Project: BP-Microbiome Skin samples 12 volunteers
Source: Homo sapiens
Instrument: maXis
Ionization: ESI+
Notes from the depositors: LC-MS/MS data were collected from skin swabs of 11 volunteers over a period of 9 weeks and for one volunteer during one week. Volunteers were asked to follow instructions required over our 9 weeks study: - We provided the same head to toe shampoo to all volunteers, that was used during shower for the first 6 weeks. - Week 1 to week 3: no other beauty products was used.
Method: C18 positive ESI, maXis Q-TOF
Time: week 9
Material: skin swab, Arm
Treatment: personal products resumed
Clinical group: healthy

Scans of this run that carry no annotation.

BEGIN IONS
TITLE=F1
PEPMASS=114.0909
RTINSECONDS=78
100.087 26
114.090 100
END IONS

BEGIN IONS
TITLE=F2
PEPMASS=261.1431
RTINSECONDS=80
132.106 37
133.097 32
134.955 29
159.084 56
194.943 46
207.172 38
217.006 34
225.151 29
244.120 29
261.141 100
END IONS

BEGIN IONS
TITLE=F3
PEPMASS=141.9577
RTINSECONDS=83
97.028 65
97.061 100
100.039 46
111.841 22
118.013 66
125.098 100
END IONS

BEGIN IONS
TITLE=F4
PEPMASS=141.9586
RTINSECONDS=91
107.085 53
117.965 19
118.984 33
123.120 58
125.092 100
125.096 53
125.105 70
END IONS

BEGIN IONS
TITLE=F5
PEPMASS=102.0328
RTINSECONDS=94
79.016 60
84.953 27
88.020 44
97.026 100
END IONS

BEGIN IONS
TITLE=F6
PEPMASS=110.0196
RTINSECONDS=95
79.012 37
89.959 15
96.011 100
98.858 16
99.012 81
100.075 25
100.850 17
END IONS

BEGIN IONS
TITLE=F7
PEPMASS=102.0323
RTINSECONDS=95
79.018 72
88.023 100
97.028 29
END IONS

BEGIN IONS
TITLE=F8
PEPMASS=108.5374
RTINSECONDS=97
77.996 47
86.899 38
87.002 100
89.927 19
90.946 63
99.036 73
101.937 43
END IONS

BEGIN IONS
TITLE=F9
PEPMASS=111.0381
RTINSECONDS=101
79.882 10
87.005 90
96.009 75
97.030 90
99.012 100
END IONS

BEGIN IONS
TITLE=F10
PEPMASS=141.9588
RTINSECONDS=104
97.063 73
107.087 77
118.993 97
123.085 67
124.953 100
124.976 56
125.060 53
125.101 67
128.066 59
135.993 63
END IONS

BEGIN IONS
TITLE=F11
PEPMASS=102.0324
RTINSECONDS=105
87.992 56
88.024 100
END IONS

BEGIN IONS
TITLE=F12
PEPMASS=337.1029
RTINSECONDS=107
101.060 33
175.070 32
229.101 33
232.923 38
265.150 31
281.069 31
285.183 31
311.198 32
314.137 31
337.099 100
END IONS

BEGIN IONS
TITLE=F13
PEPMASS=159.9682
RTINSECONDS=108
97.974 64
112.956 27
113.970 34
118.980 30
124.960 58
141.959 55
159.969 100
END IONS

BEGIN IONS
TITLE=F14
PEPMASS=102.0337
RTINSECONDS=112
79.015 36
88.025 47
90.528 17
99.515 51
99.533 100
99.709 18
END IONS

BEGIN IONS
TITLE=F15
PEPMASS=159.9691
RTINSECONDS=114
89.959 41
97.972 24
101.000 34
137.983 45
138.039 48
141.090 27
156.102 30
159.967 100
END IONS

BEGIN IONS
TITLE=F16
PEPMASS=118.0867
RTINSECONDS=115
111.088 18
118.086 100
END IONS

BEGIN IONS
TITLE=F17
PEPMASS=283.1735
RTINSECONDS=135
90.059 67
109.064 69
137.057 79
220.092 72
221.185 86
241.218 89
246.898 92
255.093 87
264.093 72
268.205 100
END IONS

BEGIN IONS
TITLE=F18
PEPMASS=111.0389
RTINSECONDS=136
79.016 97
87.005 57
88.022 100
96.012 69
99.011 71
100.027 87
100.093 33
100.890 59
102.013 28
105.015 69
END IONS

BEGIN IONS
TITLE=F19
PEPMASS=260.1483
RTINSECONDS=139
179.099 31
185.084 38
197.129 58
198.126 36
199.129 42
201.108 38
209.077 31
216.146 33
243.132 100
244.113 33
END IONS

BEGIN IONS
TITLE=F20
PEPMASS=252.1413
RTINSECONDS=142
111.046 97
127.029 62
129.058 59
143.947 76
150.069 53
154.102 51
173.082 100
197.066 63
218.112 58
235.116 61
END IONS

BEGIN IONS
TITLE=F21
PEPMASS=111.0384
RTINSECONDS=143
87.005 44
91.089 19
96.007 35
99.014 100
END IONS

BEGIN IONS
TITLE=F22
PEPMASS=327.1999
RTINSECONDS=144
89.060 91
107.052 66
113.070 72
179.107 67
185.081 79
209.189 76
221.136 71
229.146 86
286.289 71
309.188 100
END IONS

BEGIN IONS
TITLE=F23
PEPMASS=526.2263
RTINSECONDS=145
159.079 43
204.094 47
311.130 49
322.140 44
326.163 48
347.147 100
376.767 53
456.881 53
503.118 44
526.221 71
END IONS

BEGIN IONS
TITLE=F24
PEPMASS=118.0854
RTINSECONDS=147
102.056 9
118.086 100
END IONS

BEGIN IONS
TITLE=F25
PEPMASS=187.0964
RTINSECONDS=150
86.056 42
105.071 48
129.101 43
153.089 42
154.082 44
158.111 43
169.085 42
177.052 55
180.988 45
187.094 100
END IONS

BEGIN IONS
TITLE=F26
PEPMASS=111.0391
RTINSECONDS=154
87.003 88
88.020 53
96.007 45
97.026 31
99.013 100
101.116 17
END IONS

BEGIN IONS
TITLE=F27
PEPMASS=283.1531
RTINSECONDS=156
152.073 42
166.101 44
185.152 49
186.109 52
193.049 57
213.071 59
227.075 57
247.136 43
251.085 100
283.156 98
END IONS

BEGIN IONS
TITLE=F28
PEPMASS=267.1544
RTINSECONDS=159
161.082 37
164.108 43
173.098 38
197.181 39
199.053 42
232.147 33
233.154 41
245.090 39
248.118 50
267.156 100
END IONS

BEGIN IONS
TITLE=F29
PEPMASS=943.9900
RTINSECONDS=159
195.101 55
216.149 61
470.028 39
483.186 62
500.157 39
634.034 41
649.124 47
681.176 38
890.543 43
943.990 100
END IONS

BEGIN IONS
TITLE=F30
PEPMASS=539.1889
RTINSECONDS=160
85.027 40
175.037 41
262.110 49
281.096 42
338.104 42
341.131 43
375.137 40
416.172 44
423.205 43
539.189 100
END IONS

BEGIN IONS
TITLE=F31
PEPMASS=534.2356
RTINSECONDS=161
137.055 90
141.073 58
181.066 54
271.099 61
297.112 77
315.121 53
377.022 56
406.913 55
451.173 100
498.602 62
END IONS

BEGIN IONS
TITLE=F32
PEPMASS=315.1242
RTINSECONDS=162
86.099 53
112.060 58
149.057 52
201.134 52
271.091 55
279.196 58
287.084 100
289.314 54
299.160 59
305.102 56
END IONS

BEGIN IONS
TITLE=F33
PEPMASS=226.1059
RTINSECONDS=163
107.091 65
109.102 63
113.017 47
149.055 45
179.014 47
195.104 58
208.103 43
209.159 43
209.180 52
226.109 100
END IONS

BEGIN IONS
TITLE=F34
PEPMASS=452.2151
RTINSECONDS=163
121.066 13
140.086 13
156.076 22
158.116 13
204.145 15
241.076 13
288.129 13
406.207 19
407.197 13
452.219 100
END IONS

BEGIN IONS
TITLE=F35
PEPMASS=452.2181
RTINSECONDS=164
95.064 25
109.069 21
110.072 30
156.078 41
158.113 23
176.106 21
180.101 20
294.187 25
406.212 25
452.220 100
END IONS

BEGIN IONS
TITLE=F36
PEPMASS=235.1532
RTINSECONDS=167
109.065 39
125.099 74
143.107 62
161.119 42
175.078 37
182.994 45
217.106 56
217.146 100
219.097 34
235.153 34
END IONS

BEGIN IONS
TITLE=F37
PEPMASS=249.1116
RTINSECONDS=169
157.080 17
159.078 30
167.105 18
171.072 15
172.085 17
187.083 17
209.111 21
216.079 21
247.142 16
249.113 100
END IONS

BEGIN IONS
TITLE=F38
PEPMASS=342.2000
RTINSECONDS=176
156.068 22
163.067 25
177.054 23
181.051 100
181.079 23
200.072 22
225.102 23
248.068 25
255.071 22
325.093 53
END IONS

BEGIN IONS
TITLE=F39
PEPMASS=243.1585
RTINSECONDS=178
83.084 39
99.044 48
107.087 43
109.064 43
123.114 38
143.106 100
186.105 38
203.081 47
207.112 65
209.111 38
END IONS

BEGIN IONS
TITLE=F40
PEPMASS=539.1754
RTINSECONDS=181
110.070 31
171.074 30
181.049 100
182.051 36
219.108 33
273.071 30
287.122 29
299.141 42
324.936 32
343.122 32
END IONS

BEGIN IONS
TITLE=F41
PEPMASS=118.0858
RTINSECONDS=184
116.965 20
118.085 100
118.211 6
END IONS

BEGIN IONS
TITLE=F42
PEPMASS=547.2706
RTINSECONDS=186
140.064 8
151.040 8
167.069 9
253.137 9
285.132 100
286.135 26
414.199 12
481.191 8
541.039 8
545.357 8
END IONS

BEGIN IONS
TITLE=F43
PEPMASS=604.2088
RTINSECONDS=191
169.068 18
197.181 23
223.016 18
245.074 18
265.100 18
425.129 32
440.136 37
442.164 21
476.155 21
604.210 100
END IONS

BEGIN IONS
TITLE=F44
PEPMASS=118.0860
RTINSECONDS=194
87.892 14
118.086 100
END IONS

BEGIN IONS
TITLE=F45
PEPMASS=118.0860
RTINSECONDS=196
90.057 11
98.982 24
99.000 26
101.042 10
101.140 3
118.088 100
END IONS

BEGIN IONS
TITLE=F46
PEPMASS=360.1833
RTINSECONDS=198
157.085 53
163.075 100
165.088 58
167.071 57
169.155 63
195.077 55
202.136 57
209.197 66
281.176 58
325.166 53
END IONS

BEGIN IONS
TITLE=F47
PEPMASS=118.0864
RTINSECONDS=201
103.119 2
118.087 100
END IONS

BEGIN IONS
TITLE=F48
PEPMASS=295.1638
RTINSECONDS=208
93.069 19
133.065 22
195.134 22
201.046 20
220.110 21
241.143 41
259.155 42
275.910 20
277.153 69
295.165 100
END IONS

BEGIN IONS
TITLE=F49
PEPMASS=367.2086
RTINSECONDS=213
149.094 72
177.120 100
211.790 68
239.092 72
251.076 79
312.919 84
333.205 76
349.155 90
350.192 76
351.022 68
END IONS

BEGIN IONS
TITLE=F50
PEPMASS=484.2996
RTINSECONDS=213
135.096 26
175.094 23
183.104 29
234.126 33
243.046 26
283.159 23
393.227 25
401.891 24
438.299 39
484.300 100
END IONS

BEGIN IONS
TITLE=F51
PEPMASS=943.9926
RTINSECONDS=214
80.945 32
351.148 39
388.154 32
415.033 38
445.111 42
499.259 32
527.653 38
685.510 36
723.187 32
943.997 100
END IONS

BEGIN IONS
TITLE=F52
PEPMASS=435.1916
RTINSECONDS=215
107.046 38
121.039 48
133.065 32
182.124 19
208.916 20
399.235 25
417.172 50
417.203 33
418.189 20
435.191 100
END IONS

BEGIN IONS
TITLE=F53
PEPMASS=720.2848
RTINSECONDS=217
181.051 100
182.053 54
183.096 33
209.082 34
308.161 33
310.213 36
347.190 40
389.145 36
394.821 35
430.070 34
END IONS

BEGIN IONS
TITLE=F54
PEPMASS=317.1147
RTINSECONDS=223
83.082 27
86.080 32
107.048 100
185.035 31
185.095 37
247.076 27
260.095 28
282.150 27
300.160 33
317.114 74
END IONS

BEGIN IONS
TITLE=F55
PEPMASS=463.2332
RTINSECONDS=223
107.051 55
109.071 55
173.059 60
173.095 71
189.133 92
209.097 62
213.123 56
283.168 69
307.167 100
337.175 57
END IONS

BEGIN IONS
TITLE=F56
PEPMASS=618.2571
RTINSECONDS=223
140.071 37
183.158 30
203.070 33
209.085 30
213.059 34
268.094 26
392.167 27
472.297 28
610.828 34
618.253 100
END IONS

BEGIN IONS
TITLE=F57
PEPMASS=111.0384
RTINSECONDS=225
88.020 91
91.018 28
99.014 93
100.031 82
102.036 100
102.078 18
108.021 72
END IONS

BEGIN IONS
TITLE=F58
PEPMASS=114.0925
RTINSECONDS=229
91.239 25
114.089 100
END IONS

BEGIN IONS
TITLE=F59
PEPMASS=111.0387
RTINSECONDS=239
88.020 79
96.007 59
97.029 100
99.014 87
105.015 66
END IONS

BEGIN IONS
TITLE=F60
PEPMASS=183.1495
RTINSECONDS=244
115.998 42
123.085 47
137.104 54
141.962 40
142.059 39
156.140 90
157.137 39
159.966 46
164.118 36
183.151 100
END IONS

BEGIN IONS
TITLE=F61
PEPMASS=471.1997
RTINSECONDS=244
133.086 52
148.113 51
151.035 51
162.071 100
253.182 55
288.058 69
291.099 58
309.151 67
410.195 52
450.260 53
END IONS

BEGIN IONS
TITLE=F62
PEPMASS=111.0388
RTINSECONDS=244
74.933 100
74.973 95
97.026 100
END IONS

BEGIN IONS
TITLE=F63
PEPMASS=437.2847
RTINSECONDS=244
133.090 26
197.083 33
222.138 26
243.114 27
319.195 30
393.266 26
403.278 32
435.239 27
435.265 36
437.284 100
END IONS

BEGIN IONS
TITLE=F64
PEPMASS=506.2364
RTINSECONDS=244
98.102 28
123.113 27
147.117 36
175.073 26
247.170 28
267.148 29
309.149 100
340.146 28
445.153 30
471.192 30
END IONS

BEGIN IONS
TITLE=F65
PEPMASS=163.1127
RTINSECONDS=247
84.961 33
105.035 26
144.979 17
145.965 10
146.104 18
150.837 3
163.116 100
END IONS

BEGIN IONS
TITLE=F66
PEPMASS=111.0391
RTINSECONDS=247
87.005 79
92.992 44
97.992 71
98.879 36
100.035 100
111.035 87
END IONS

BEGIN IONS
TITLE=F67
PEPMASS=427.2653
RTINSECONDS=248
85.030 41
143.090 31
161.061 33
167.112 28
207.104 31
225.012 37
379.155 31
412.271 28
415.231 34
427.266 100
END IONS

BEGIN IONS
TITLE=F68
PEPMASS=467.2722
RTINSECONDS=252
93.069 26
95.087 26
133.088 29
191.104 28
231.085 31
239.123 26
439.113 33
449.265 34
453.111 30
467.275 100
END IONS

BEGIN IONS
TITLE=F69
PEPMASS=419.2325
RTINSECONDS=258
113.095 35
157.102 31
171.100 44
181.047 32
217.148 34
275.202 33
345.172 35
349.087 31
385.097 42
387.237 100
END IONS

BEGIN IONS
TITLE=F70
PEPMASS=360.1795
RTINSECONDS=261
163.074 100
189.119 46
200.041 49
207.075 46
214.926 48
289.172 47
298.079 47
323.189 54
325.003 43
340.259 51
END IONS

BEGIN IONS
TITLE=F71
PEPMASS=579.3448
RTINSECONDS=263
79.053 45
165.123 49
167.069 43
177.054 43
226.090 44
265.142 43
329.131 46
521.292 41
535.141 42
579.348 100
END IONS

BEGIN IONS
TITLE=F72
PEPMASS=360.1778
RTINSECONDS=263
105.035 29
113.089 24
163.075 100
181.130 28
210.115 29
301.128 25
302.143 25
303.125 29
309.209 27
342.136 25
END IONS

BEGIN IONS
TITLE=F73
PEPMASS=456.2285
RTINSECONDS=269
183.107 20
200.078 26
222.123 19
289.013 25
367.113 19
395.298 27
400.203 19
429.204 20
454.289 20
456.226 100
END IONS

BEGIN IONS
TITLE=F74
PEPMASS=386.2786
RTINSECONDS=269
86.097 63
94.065 64
115.091 57
147.115 59
179.105 53
182.094 65
198.811 52
332.243 57
357.132 54
386.281 100
END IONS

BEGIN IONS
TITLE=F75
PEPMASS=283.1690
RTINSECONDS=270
107.048 100
111.079 29
123.116 28
147.084 27
161.089 22
213.126 24
249.143 25
254.138 31
265.149 31
283.166 62
END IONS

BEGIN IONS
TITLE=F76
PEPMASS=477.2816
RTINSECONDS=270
121.106 100
149.099 48
175.078 42
177.136 52
187.072 45
228.097 48
429.085 47
442.258 44
475.229 44
477.277 60
END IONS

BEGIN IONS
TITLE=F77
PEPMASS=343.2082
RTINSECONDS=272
84.078 87
157.120 94
163.109 81
189.095 92
289.186 87
291.194 86
309.210 89
323.147 83
324.180 100
325.202 83
END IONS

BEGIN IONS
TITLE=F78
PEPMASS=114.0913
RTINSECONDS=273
90.020 27
114.090 100
END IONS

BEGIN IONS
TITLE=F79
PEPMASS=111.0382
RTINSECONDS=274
79.016 50
87.001 54
88.022 100
97.027 67
99.010 43
99.059 23
100.033 48
102.033 49
106.015 40
109.042 51
END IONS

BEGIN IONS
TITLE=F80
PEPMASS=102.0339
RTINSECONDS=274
82.020 46
84.957 30
88.022 100
97.028 52
END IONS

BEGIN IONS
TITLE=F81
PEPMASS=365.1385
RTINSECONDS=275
90.975 46
107.087 47
165.161 64
167.068 47
205.120 60
235.207 47
329.196 47
347.221 54
348.152 48
365.134 100
END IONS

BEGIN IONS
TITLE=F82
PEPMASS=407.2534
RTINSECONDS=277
112.048 45
123.085 32
139.052 55
173.132 27
189.123 31
239.104 28
240.850 30
371.244 45
388.232 28
407.253 100
END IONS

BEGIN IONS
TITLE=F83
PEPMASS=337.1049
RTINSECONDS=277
111.083 67
151.093 69
206.152 65
250.119 65
257.189 66
312.918 61
316.862 64
317.663 67
319.277 100
335.180 64
END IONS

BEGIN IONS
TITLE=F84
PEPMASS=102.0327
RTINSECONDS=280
79.018 33
88.022 100
97.024 41
100.037 26
END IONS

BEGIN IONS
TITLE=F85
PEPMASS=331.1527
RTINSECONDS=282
113.076 51
149.060 94
150.062 39
167.073 100
191.041 42
243.108 49
275.155 38
294.241 39
299.107 53
308.912 41
END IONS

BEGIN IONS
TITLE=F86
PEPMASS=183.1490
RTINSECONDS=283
88.125 32
116.978 41
123.080 41
125.060 27
131.971 26
156.146 60
159.971 70
162.001 34
183.151 100
END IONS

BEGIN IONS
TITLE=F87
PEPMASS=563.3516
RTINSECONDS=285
125.100 55
133.090 51
177.109 54
263.134 42
277.183 52
327.218 59
365.273 100
366.277 51
503.188 44
563.349 66
END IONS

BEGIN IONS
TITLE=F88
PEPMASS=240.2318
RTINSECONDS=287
99.127 12
125.062 12
155.103 12
159.973 15
165.085 15
183.176 22
193.920 13
208.184 16
221.090 14
240.233 100
END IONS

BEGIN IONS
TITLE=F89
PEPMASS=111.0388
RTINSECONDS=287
87.003 84
96.011 96
97.029 78
99.014 100
END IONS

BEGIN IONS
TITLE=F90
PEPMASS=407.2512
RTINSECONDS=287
121.039 100
125.058 41
139.048 83
151.111 68
181.127 34
191.126 40
354.277 36
371.254 36
405.219 47
407.252 96
END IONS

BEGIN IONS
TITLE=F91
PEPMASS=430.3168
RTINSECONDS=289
123.076 100
125.094 45
244.169 45
245.068 40
245.140 38
355.157 46
368.165 38
374.205 40
396.276 62
409.161 40
END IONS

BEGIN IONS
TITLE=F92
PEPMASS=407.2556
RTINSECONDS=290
109.100 31
155.135 24
165.090 27
171.103 28
229.143 31
303.084 31
304.203 32
309.178 28
347.166 25
407.253 100
END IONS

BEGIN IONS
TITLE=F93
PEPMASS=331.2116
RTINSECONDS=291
125.092 52
135.082 50
149.060 100
150.061 75
157.087 48
167.111 50
171.100 60
189.115 82
237.095 55
272.168 49
END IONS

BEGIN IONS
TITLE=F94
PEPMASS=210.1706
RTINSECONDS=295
86.021 5
105.029 15
111.948 5
135.910 5
175.060 33
175.107 30
183.150 38
186.116 64
195.124 100
198.106 50
END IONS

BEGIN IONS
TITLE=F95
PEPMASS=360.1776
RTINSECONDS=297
99.079 50
105.033 100
107.081 50
113.058 43
163.076 82
199.129 50
227.125 57
251.158 55
275.148 45
279.153 43
END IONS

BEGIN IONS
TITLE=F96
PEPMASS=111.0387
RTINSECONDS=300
79.019 57
80.879 41
87.001 47
88.020 100
96.005 44
97.031 85
98.963 36
99.010 54
103.032 71
111.042 50
END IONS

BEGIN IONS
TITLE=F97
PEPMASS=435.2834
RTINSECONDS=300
133.100 16
163.122 20
233.154 18
254.113 17
271.133 24
309.167 16
360.855 18
403.175 16
433.146 26
435.282 100
END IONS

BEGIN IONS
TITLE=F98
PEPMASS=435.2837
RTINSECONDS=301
147.079 77
159.117 73
284.161 70
306.378 81
309.024 70
391.207 66
395.181 71
401.274 67
427.716 98
433.269 100
END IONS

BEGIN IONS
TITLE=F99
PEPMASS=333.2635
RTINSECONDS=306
89.077 41
104.925 32
149.063 100
153.168 40
179.182 31
211.056 31
241.122 40
273.012 37
279.252 43
300.225 34
END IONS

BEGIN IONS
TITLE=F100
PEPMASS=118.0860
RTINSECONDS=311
104.216 13
118.085 100
END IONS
